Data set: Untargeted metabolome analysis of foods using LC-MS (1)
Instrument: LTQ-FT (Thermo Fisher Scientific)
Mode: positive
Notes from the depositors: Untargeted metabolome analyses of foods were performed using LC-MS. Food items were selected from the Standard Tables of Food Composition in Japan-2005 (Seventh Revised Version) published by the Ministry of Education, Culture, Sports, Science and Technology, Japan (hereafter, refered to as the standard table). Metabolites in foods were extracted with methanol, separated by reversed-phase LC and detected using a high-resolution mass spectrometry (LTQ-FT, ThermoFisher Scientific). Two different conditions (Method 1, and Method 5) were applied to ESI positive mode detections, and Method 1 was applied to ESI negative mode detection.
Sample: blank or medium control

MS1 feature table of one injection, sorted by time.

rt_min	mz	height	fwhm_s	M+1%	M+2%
77.50	788.479	2.8e3	18	-	-
77.55	360.274	3.6e3	13	-	-
77.58	458.278	3.2e3	52	-	-
77.61	789.151	5.0e3	12	-	-
77.61	552.413	4.4e3	12	-	-
77.61	365.272	3.2e3	40	-	-
77.61	460.347	3.1e3	25	-	-
77.64	613.795	6.4e3	22	-	-
77.64	422.256	3.0e3	40	-	-
77.66	789.175	4.7e3	7	-	-
77.66	355.230	3.7e3	15	-	-
77.66	424.949	3.4e3	13	-	-
77.66	283.263	2.6e3	34	-	-
77.69	378.248	3.2e3	40	-	-
77.69	483.720	3.0e3	678	-	-
77.72	402.357	4.5e3	23	-	-
77.72	357.245	4.5e3	25	-	-
77.72	394.579	2.9e3	15	-	-
77.75	920.639	3.2e3	22	-	-
77.75	502.178	2.7e3	24	-	-
77.78	297.242	4.0e3	15	-	-
77.78	639.373	2.9e3	22	44	-
77.78	460.330	2.6e3	17	-	-
77.83	460.324	2.8e3	19	-	-
77.83	559.448	2.7e3	1267	-	-
77.86	552.388	5.1e3	20	-	-
77.86	355.230	4.7e3	19	-	-
77.86	394.566	4.1e3	20	-	-
77.86	424.914	3.8e3	12	-	-
77.92	613.759	5.1e3	10	-	-
77.92	392.287	2.8e3	10	-	-
77.95	394.298	4.3e3	50	-	-
77.95	744.451	2.8e3	14	-	-
77.97	1380.921	3.5e3	14	-	-
77.97	595.347	2.6e3	22	41	-
78.00	613.781	5.9e3	10	-	-
78.03	552.400	3.8e3	7	-	-
78.03	845.073	3.0e3	1009	-	-
78.06	376.287	6.2e3	152	-	-
78.06	357.245	3.4e3	8	-	-
78.06	360.274	3.1e3	12	-	-
78.12	789.116	4.7e3	8	-	-
78.12	552.392	4.4e3	27	-	-
78.12	424.920	3.8e3	29	-	-
78.12	700.426	2.8e3	10	-	-
78.14	355.230	4.0e3	8	-	-
78.14	690.465	3.5e3	13	-	-
78.17	424.924	4.3e3	12	-	-
78.20	568.348	6.2e3	28	33	-
78.20	297.242	5.4e3	23	-	-
78.20	381.243	2.8e3	15	-	-
78.26	394.298	4.7e3	30	-	-
78.26	920.667	2.9e3	25	-	-
78.28	360.274	3.2e3	13	-	-
78.31	789.148	5.4e3	16	-	-
78.31	552.414	5.1e3	31	-	-
78.31	424.933	4.2e3	38	-	-
78.31	394.584	4.2e3	38	-	-
78.31	1104.789	2.7e3	25	-	-
78.34	311.221	6.0e3	15	-	-
78.34	552.404	4.5e3	13	-	-
78.34	1380.967	4.4e3	25	-	-
78.34	365.272	3.2e3	23	-	-
78.34	460.337	2.8e3	23	-	-
78.36	381.243	3.2e3	18	-	-
78.39	297.242	4.1e3	8	-	-
78.39	424.927	3.8e3	31	-	-
78.42	344.269	3.1e3	50	-	-
78.44	392.287	3.7e3	11	-	-
78.44	360.274	3.3e3	25	-	-
78.44	357.245	3.2e3	45	-	-
78.44	394.588	2.8e3	18	-	-
78.47	440.267	4.6e3	67	-	-
78.47	424.945	2.9e3	7	-	-
78.50	690.525	6.3e3	5	-	-
78.50	613.802	5.8e3	7	-	-
78.50	789.167	4.4e3	5	-	-
78.50	552.424	4.0e3	13	-	-
78.50	524.321	3.3e3	23	-	-
78.53	458.278	3.0e3	15	-	-
78.53	424.942	2.8e3	23	-	-
78.55	249.206	3.4e3	18	-	-
78.58	297.242	4.0e3	10	-	-
78.58	424.937	3.1e3	28	-	-
78.61	413.233	3.3e3	82	-	-
78.66	613.783	6.1e3	20	-	-
78.66	552.406	4.3e3	20	-	-
78.66	458.277	3.5e3	19	-	-
78.66	283.263	2.8e3	18	-	-
78.69	394.298	4.7e3	19	-	-
78.75	690.488	6.2e3	12	-	-
78.75	390.303	3.6e3	64	-	-
78.75	394.566	3.4e3	17	-	-
78.75	424.921	3.3e3	13	-	-
78.78	394.558	2.9e3	17	-	-
78.81	297.242	4.7e3	17	-	-
78.86	440.267	3.4e3	12	-	-
78.86	249.206	3.1e3	17	-	-
78.89	344.269	2.8e3	20	-	-
78.92	552.387	5.1e3	19	-	-
